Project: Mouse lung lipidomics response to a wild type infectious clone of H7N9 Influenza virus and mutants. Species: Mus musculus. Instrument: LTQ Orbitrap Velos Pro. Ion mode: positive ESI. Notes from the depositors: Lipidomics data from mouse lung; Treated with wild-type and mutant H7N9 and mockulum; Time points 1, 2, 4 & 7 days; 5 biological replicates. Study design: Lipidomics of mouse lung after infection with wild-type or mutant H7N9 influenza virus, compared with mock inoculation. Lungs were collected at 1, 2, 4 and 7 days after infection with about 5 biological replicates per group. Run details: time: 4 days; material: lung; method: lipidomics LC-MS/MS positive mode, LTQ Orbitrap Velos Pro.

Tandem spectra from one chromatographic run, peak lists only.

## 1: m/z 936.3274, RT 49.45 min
# above 20% of base peak
918.5679, 876.7114, 676.6984, 675.6263
# 5-20%
919.7288, 900.6615, 899.8165, 890.9792, 849.6416, 744.2670, 726.6986, 694.6654, 654.7385, 283.0533

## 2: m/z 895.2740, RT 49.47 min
# above 20% of base peak
877.7294, 877.0148, 850.9375, 710.6890, 709.8884, 703.6324, 651.7537, 639.4052, 636.6744, 621.5586, 593.9183, 445.1839, 429.2931, 372.1786

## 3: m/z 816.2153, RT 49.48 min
# above 20% of base peak
798.6595, 797.6523, 758.7311, 631.6182, 630.6570, 629.7457, 545.3659, 355.0693, 183.9530
# 5-20%
757.5189, 756.6122, 675.5118, 674.6143, 356.1126

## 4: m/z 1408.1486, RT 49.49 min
# above 20% of base peak
888.6775, 887.6785, 886.6161, 705.5861, 704.6072, 703.6080
# 5-20%
718.6948

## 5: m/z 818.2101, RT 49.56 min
# above 20% of base peak
800.6960, 799.6252, 759.5695, 633.5956, 183.9634
# 5-20%
786.4758, 782.7617, 758.6434, 757.5913, 677.6588, 418.4800, 416.3756, 400.3269, 357.1789

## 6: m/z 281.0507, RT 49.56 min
# above 20% of base peak
281.0515
# 5-20%
265.0201
# below 5%
266.9993

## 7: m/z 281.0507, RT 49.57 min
# above 20% of base peak
263.2612, 221.1134
# 5-20%
265.1202, 253.2368, 245.2510, 239.2043, 237.2146, 223.2303, 222.0485, 203.2520, 183.1631, 181.1340
# below 5%
209.0681, 207.0706

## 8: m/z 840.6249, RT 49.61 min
# above 20% of base peak
782.6077, 655.6465
# 5-20%
822.7222, 781.5828, 570.4096, 184.0163
# below 5%
654.8243

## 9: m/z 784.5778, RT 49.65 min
# above 20% of base peak
185.0087, 184.0059
# 5-20%
766.6627, 726.5811, 725.5369, 643.6322, 186.0052

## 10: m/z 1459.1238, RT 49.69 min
# above 20% of base peak
939.6392, 756.5801, 703.6239
# 5-20%
770.6656

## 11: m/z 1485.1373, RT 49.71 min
# above 20% of base peak
965.6555, 782.5793, 703.5540
# 5-20%
964.7150, 796.6831, 781.6033, 704.5472
# below 5%
780.5996

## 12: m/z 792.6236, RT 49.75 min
# above 20% of base peak
774.6746, 760.5122, 734.5887, 733.5652, 651.5641, 623.5432, 607.5841, 183.9715
# 5-20%
775.6813, 729.7616, 606.6018, 605.5800, 522.4547, 184.9758

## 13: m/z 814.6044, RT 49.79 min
# above 20% of base peak
796.5369, 756.6108, 673.5602, 629.5662
# 5-20%
628.6815, 627.6416, 183.9989
# below 5%
544.4502

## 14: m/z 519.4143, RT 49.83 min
# above 20% of base peak
502.5359, 501.4229
# 5-20%
500.6094, 474.3121, 461.3138, 460.2227, 459.3333, 281.1286, 184.0296
# below 5%
503.7438, 456.2740, 414.9754, 280.2456

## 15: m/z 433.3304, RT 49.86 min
# above 20% of base peak
149.0233, 98.9843
# below 5%
210.9500

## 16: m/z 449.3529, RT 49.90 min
# above 20% of base peak
433.1319, 431.3872, 309.1524, 308.2171, 291.1313, 290.1150, 289.1060, 142.1100, 141.0774, 99.0944, 85.1096
# 5-20%
432.3777, 404.4469, 143.1423

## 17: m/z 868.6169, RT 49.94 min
# above 20% of base peak
850.7269, 809.6475, 683.7098, 653.7099, 611.6455, 258.1492
# 5-20%
836.6104, 832.7723, 810.7467, 808.7549, 805.1053, 767.6766, 725.8484, 480.4644

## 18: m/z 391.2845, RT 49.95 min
# above 20% of base peak
279.1334, 261.0012, 148.9896, 113.0787
# 5-20%
373.3530, 166.9464

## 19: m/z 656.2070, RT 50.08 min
# above 20% of base peak
639.4833, 638.5691, 637.7172, 611.4990, 593.5466, 592.5229, 575.6089, 445.2502, 371.1105, 237.0580
# 5-20%
598.5717, 579.1318, 551.1478, 341.3938

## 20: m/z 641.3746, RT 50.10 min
# above 20% of base peak
624.3903, 623.3932, 355.3565, 194.9386
# 5-20%
622.7917, 599.2269, 596.6735, 583.4641, 582.4490, 581.4164, 578.4197, 577.5634, 565.4965, 564.0784

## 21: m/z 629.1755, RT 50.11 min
# above 20% of base peak
342.2575, 341.2872, 239.9837, 239.0128, 238.0265, 237.0430
# 5-20%
611.8765, 580.1441, 345.3582, 343.3199, 314.1388, 313.0964, 312.1449, 311.0419

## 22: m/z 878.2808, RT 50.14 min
# above 20% of base peak
815.0870, 503.1796, 445.0896, 429.0317, 371.1462, 355.0384, 281.0202
# 5-20%
860.6530, 819.6237, 577.1674, 519.2355, 340.9755, 297.0410, 266.9850

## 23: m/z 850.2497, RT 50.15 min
# above 20% of base peak
815.1769, 503.0794, 355.0430
# 5-20%
832.6329, 814.2947, 577.0352, 519.1106, 445.0461, 429.0447, 371.0402, 340.9890, 281.0234, 266.9667, 184.0613

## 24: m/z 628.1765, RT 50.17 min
# above 20% of base peak
341.2844, 239.0284, 238.0051, 237.0183
# 5-20%
579.0461, 342.2627, 313.0440, 311.0450, 269.2333
# below 5%
312.0780

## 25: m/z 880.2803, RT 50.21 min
# above 20% of base peak
817.2664, 793.3710, 579.2517, 505.0712, 447.0833, 446.1877, 431.1371, 429.1437, 372.1331, 357.0399, 356.1335, 355.1361, 283.0398, 281.0235

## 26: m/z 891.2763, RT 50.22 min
# above 20% of base peak
873.7076, 872.7346, 729.6613, 728.5579, 722.3939, 708.5869, 707.6432, 706.6750, 705.7566, 684.1060
# 5-20%
831.7131, 635.1227, 631.8482, 576.7312

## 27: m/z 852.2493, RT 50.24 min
# above 20% of base peak
834.6129, 817.1542, 357.1377, 355.1772
# 5-20%
833.5636, 653.4521, 579.1890, 447.1904, 446.1382, 445.0423, 431.1533, 373.1221, 356.1504, 281.1669

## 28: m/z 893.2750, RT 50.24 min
# above 20% of base peak
861.5712, 860.7075, 833.6711, 829.9475, 811.7241, 757.5858, 756.5399, 741.9319, 708.6742, 638.3900, 630.6335, 629.6467, 605.7194, 504.1062

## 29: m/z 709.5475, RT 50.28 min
# above 20% of base peak
186.0778, 185.0771, 184.0735
# below 5%
187.0813

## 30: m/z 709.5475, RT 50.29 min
# above 20% of base peak
185.9926, 185.0046, 183.9855
# 5-20%
186.9919

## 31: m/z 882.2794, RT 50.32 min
# above 20% of base peak
864.5983, 822.6473, 819.1968, 795.5614, 697.6410, 638.6567, 637.7045, 505.1989, 373.1445, 358.1210, 357.0200, 356.1417, 355.0484, 184.0039

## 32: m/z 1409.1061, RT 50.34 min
# above 20% of base peak
890.6461, 889.6643, 707.5996, 706.5969, 704.6212, 703.6241
# 5-20%
891.4436, 721.6659, 720.5889

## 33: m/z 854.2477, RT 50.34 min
# above 20% of base peak
184.0732
# 5-20%
671.4980, 146.9813

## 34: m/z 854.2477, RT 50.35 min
# above 20% of base peak
819.1638, 795.6099, 671.5463, 184.0032
# 5-20%
836.8113, 835.7750, 810.6520, 794.6555, 767.6035, 669.7330, 504.9492, 447.2849, 357.1200, 355.2394

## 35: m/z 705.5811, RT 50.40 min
# above 20% of base peak
185.0528, 183.9910
# 5-20%
687.6897, 186.0569
# below 5%
645.5526

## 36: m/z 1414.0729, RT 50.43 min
# above 20% of base peak
708.5929, 707.6055, 706.6171
# 5-20%
1355.0983, 890.6689, 722.6567, 721.6217, 720.6316
# below 5%
891.7106

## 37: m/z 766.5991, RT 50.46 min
# above 20% of base peak
721.4921, 708.5763, 707.4702, 625.5356, 496.3530, 184.0309
# 5-20%
749.5538, 748.5682, 734.7266, 624.5438, 623.5857, 583.5415
# below 5%
661.5511, 626.5862

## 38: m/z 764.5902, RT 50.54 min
# above 20% of base peak
707.6013, 624.5580
# 5-20%
706.5919, 623.5442, 184.0986

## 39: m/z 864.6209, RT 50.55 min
# above 20% of base peak
846.5210, 806.6642, 802.3314, 801.2119, 728.4572, 679.6436, 563.1129, 540.5544
# 5-20%
804.6276, 785.0883, 653.2632, 579.2531, 371.2101, 355.0543

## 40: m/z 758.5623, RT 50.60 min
# above 20% of base peak
183.9933
# 5-20%
699.5797, 503.0808, 429.0647, 281.0087, 185.9451, 184.9888

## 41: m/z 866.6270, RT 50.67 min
# above 20% of base peak
848.6270, 808.6268, 807.6056, 803.2664, 681.5989
# 5-20%
849.5465, 806.5817, 804.4312, 707.6328, 683.5007, 659.4755, 568.4365, 565.1956, 184.0314

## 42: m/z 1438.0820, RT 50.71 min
# above 20% of base peak
732.6147, 706.5925
# 5-20%
1379.0536, 915.6685, 889.6578, 746.6222, 720.6089
# below 5%
733.3607

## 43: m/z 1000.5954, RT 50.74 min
# above 20% of base peak
983.8389, 982.7717, 968.6144, 964.4038, 940.7789, 899.5355, 806.8000, 721.5743, 576.2556, 423.1429, 393.3134, 375.1898
# 5-20%
901.8530, 746.7145

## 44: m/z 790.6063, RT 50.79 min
# above 20% of base peak
732.6217, 649.5675, 605.6080
# 5-20%
183.9909
# below 5%
772.5973

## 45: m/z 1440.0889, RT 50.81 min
# above 20% of base peak
734.6188, 733.6062, 732.6206, 708.6034, 707.6068, 706.5844
# 5-20%
1381.1812, 916.6888, 748.6165, 747.6423, 746.6869, 722.5800, 721.6068, 720.6340

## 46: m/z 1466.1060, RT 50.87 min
# above 20% of base peak
734.5597, 733.5997, 732.6006
# 5-20%
1407.0690, 916.6512, 748.5970, 747.6157, 746.6031
# below 5%
917.6493

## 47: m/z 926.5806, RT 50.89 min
# above 20% of base peak
908.6666, 866.6681
# 5-20%
894.4110, 868.5607, 867.5173, 681.4988, 660.5807, 629.8249, 623.6749, 597.5945, 552.0032, 542.5436, 538.3939, 479.3530

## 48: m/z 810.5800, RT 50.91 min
# above 20% of base peak
186.0102, 185.0018, 184.0159
# 5-20%
728.5785, 669.5928, 187.0375

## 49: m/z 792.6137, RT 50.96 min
# above 20% of base peak
774.5529, 734.5779, 733.5298, 651.6090, 623.5490, 607.6010, 183.9512
# 5-20%
775.6919, 754.6035, 732.5950, 650.6516, 606.6443, 605.6505, 522.4392

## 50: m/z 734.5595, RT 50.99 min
# above 20% of base peak
185.0029, 184.0334
# 5-20%
186.0379

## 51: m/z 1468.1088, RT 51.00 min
# above 20% of base peak
736.5992, 735.6425, 734.6372, 733.6196, 732.6724
# 5-20%
1409.2395, 918.6681, 917.7528, 749.6146, 748.6581, 747.7021
# below 5%
750.6195

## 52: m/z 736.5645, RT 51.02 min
# above 20% of base peak
186.0777, 185.0771, 184.0733
# 5-20%
187.0811

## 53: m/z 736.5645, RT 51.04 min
# above 20% of base peak
186.0211, 185.0105, 184.0371
# 5-20%
187.0376
# below 5%
677.5837

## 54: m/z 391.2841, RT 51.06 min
# above 20% of base peak
279.0918, 261.0098, 166.9701, 148.9720, 113.0740
# 5-20%
373.2894, 71.1059
# below 5%
279.7077

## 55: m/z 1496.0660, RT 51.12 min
# above 20% of base peak
1437.1240, 1130.4015, 1129.6617, 764.7374, 763.9177, 748.6735, 746.6979, 732.5829
# 5-20%
1478.1401, 778.6703, 762.6988, 747.6489, 734.5945, 733.7098

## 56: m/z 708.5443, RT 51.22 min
# above 20% of base peak
185.0769, 184.0733
# 5-20%
186.0777

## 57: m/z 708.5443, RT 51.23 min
# above 20% of base peak
185.0231, 184.0513
# 5-20%
186.0386

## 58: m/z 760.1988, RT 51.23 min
# above 20% of base peak
445.0989, 429.0889, 371.0652, 355.0556, 184.0081
# 5-20%
742.5812, 701.5226, 700.5063, 373.0457, 371.7351, 340.9976, 281.0097, 266.9654
# below 5%
184.9542

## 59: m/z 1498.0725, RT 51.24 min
# above 20% of base peak
1439.2676, 1131.9900, 766.6077, 765.6544, 763.8787, 747.5541, 734.5786, 733.5627, 732.5922
# 5-20%
780.7510, 764.7134, 749.6324, 748.8225, 746.6100

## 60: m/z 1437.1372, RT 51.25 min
# above 20% of base peak
915.6282, 732.5941, 705.7114
# 5-20%
916.7988, 746.7103, 733.5469
# below 5%
719.6152, 704.8481

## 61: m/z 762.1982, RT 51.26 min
# above 20% of base peak
744.5482, 703.5140, 702.4996, 447.1112, 446.1538, 445.1127, 431.0744, 373.0940, 372.0886, 371.1135, 357.0586, 356.0605, 355.0585, 183.9928

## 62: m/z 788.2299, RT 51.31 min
# above 20% of base peak
646.4890, 184.0732
# 5-20%
647.4924, 624.5071, 164.0083, 120.9661

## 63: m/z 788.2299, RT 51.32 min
# above 20% of base peak
745.5431, 744.5183, 647.5458, 646.5481, 603.5790, 184.0147
# 5-20%
770.7559, 743.4961, 729.5435, 728.5006, 645.5873, 445.1631, 371.1123, 355.0842

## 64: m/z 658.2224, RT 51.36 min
# above 20% of base peak
239.0760, 238.0799, 237.0794
# 5-20%
311.0984, 163.0606
# below 5%
313.0959

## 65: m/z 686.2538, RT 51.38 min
# above 20% of base peak
355.0706, 184.0733, 118.0500
# 5-20%
562.4801, 431.0867, 361.0252, 360.0291, 359.0287, 357.0728, 343.0163, 341.0202, 299.0601, 281.0514, 149.0452

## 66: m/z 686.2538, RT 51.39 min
# above 20% of base peak
668.5856, 626.5346, 609.2151, 608.5382, 562.4912, 431.1035, 430.1731, 429.0909, 371.1196, 355.0512, 184.0232
# 5-20%
667.6540, 579.2590, 340.9945

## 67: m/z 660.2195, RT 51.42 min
# above 20% of base peak
240.0773, 239.0762, 238.0801, 237.0796
# 5-20%
313.0962, 241.0724, 163.0609
# below 5%
184.0733, 165.0573

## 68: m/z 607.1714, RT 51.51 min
# above 20% of base peak
385.0671, 311.0673, 237.0207, 162.9955
# 5-20%
429.0951, 266.2430, 265.2608, 132.9258
# below 5%
281.0159, 206.9664, 184.1068

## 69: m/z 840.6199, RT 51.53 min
# above 20% of base peak
782.5752, 655.6022
# 5-20%
699.5535

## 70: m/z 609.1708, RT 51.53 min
# above 20% of base peak
299.0633, 237.0791, 225.0430, 184.0733, 181.0711, 165.0572, 163.0605, 149.0450
# 5-20%
301.0587, 283.0493, 281.0506, 239.0760, 238.0800, 164.0596

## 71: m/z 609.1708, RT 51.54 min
# above 20% of base peak
387.1155, 385.1280, 313.1047, 312.0803, 311.1128, 239.0605, 238.0854, 237.0659, 183.9886, 165.0919, 164.0777, 163.0092
# 5-20%
386.1251, 133.0013

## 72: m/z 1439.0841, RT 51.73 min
# above 20% of base peak
733.6169, 732.6110, 707.6045, 706.6106
# 5-20%
1380.1185, 917.6490, 916.7133, 915.7410, 890.7383, 747.6631, 746.6089, 734.6475, 721.6387, 720.6425

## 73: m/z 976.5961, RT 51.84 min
# above 20% of base peak
958.5645, 917.0121, 900.4572, 867.8837, 810.1132, 782.6935, 754.7307, 706.4780, 691.4771, 661.5776, 615.6771, 592.4054, 540.3994, 523.5863

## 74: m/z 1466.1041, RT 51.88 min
# above 20% of base peak
734.5933, 733.5981, 732.5767
# 5-20%
1406.9579, 917.6460, 916.6648, 748.6049, 747.6027, 746.6110

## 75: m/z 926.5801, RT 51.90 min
# above 20% of base peak
908.6697, 796.2125
# 5-20%
894.8009, 866.6412, 782.7202, 742.6042, 688.3506, 642.2067, 605.6929, 603.4906, 587.4103, 478.3048, 429.5162, 419.1833

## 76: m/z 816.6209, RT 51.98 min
# above 20% of base peak
798.6113, 758.6019, 675.5725, 631.6112, 184.0077
# 5-20%
757.6072, 630.6771, 629.6404, 603.6639
# below 5%
756.6005, 184.9829

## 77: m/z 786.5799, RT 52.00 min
# above 20% of base peak
186.0777, 185.0770, 184.0733
# 5-20%
645.4846, 187.0811
# below 5%
623.5035, 164.0083

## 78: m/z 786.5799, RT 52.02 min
# above 20% of base peak
743.4784, 645.5079, 185.9848, 184.9720, 183.9728
# 5-20%
727.5598, 663.4226, 186.9957
# below 5%
768.5690

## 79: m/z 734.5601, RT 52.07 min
# above 20% of base peak
184.9922, 184.0155
# 5-20%
185.9975

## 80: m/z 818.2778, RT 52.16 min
# above 20% of base peak
755.2415, 741.1210, 676.6091, 503.1006, 445.0948, 429.0887, 371.0613, 355.0437, 281.0300
# 5-20%
677.6421, 519.1467, 341.0880, 267.0150, 184.0760

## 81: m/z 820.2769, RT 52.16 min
# above 20% of base peak
761.6016, 757.2925, 743.2474, 742.5745, 505.1475, 504.1572, 503.1000, 447.1067, 431.1113, 430.0834, 429.0779, 281.1355, 184.0532
# 5-20%
355.1070

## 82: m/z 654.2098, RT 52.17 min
# above 20% of base peak
638.1188, 636.4921, 635.7406, 609.5721, 608.5928, 591.5816, 577.1978, 388.2867, 387.2748, 378.4487, 341.3127, 311.2099, 237.1483, 184.0895

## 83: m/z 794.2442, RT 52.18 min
# above 20% of base peak
759.3477, 745.1665, 744.3463, 652.5197, 507.0809, 506.0887, 505.1180, 431.0836, 183.9698
# 5-20%
653.5314, 447.1033, 433.1488, 373.0582, 357.0048

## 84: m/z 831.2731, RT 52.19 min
# above 20% of base peak
772.5238, 771.5674
# 5-20%
648.5389, 647.5720
# below 5%
770.6241, 184.0223

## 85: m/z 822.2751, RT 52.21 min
# above 20% of base peak
763.5609, 762.5994, 759.2855, 745.1824, 605.6141, 507.1388, 506.1349, 505.0834, 432.1832, 431.0808, 373.0925, 357.1614, 283.0041, 184.1396

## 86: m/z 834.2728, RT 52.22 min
# above 20% of base peak
649.6359, 184.0300
# 5-20%
816.6780, 774.6696, 627.6364, 446.3578, 185.0120
# below 5%
775.7659, 355.1839, 207.0637

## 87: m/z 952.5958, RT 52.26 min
# above 20% of base peak
936.4904, 934.7607, 889.6675, 526.5056
# 5-20%
920.2565, 906.8857, 879.6371, 811.7539, 761.5714, 758.5370, 692.4739, 590.4594, 467.5555, 344.2995

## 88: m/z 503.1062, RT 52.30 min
# above 20% of base peak
344.9763, 299.0619, 281.0513, 167.0554, 149.0449
# 5-20%
415.0366, 359.0287, 341.0179, 326.9659, 239.0949, 221.0843, 147.0657

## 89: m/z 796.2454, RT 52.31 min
# above 20% of base peak
184.0733
# 5-20%
198.0877, 185.0769, 162.9556, 125.0000

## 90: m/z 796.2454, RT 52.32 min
# above 20% of base peak
796.2397, 737.5376
# 5-20%
747.2336
# below 5%
778.6196, 761.2731, 746.4065, 736.5372, 613.5571, 509.2020, 508.2225, 507.1229, 433.1574, 184.0034

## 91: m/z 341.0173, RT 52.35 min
# above 20% of base peak
341.0182, 324.9872
